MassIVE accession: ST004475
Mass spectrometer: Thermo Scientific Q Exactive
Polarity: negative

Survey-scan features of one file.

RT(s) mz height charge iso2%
118 171.832 1.4e5 - -
118 122.037 1.0e5 - -
118 168.832 8.8e4 - -
118 259.816 4.9e4 - -
118 166.027 4.8e4 - -
118 120.987 4.3e4 - -
119 135.895 2.5e5 - -
119 166.835 2.3e5 - -
119 201.802 2.2e5 - -
119 140.963 1.6e5 - -
119 185.072 6.9e4 - -
119 185.155 4.1e4 - -
119 180.859 6.6e4 - -
120 153.869 2.0e5 - -
120 121.944 3.4e4 - -
120 234.976 5.4e4 - -
120 177.860 5.3e4 - -
120 165.041 5.1e4 - -
120 202.026 4.5e4 - -
120 238.913 3.1e4 - -
120 276.978 3.0e4 - -
121 201.025 3.2e5 1 14
121 155.866 1.4e5 - -
121 119.017 8.4e4 - -
121 178.859 4.3e4 - -
121 174.861 4.1e4 - -
121 227.023 3.6e4 - -
121 175.965 3.1e4 - -
122 179.038 7.2e4 - -
122 223.020 7.0e4 - -
122 251.945 5.7e4 - -
122 161.842 4.2e4 - -
122 141.071 1.4e5 - -
122 156.912 7.4e4 - -
122 152.884 6.1e4 - -
122 131.014 3.2e4 - -
122 120.987 3.2e4 - -
122 309.101 3.2e4 - -
123 156.998 3.9e4 - -
124 267.054 6.0e4 - -
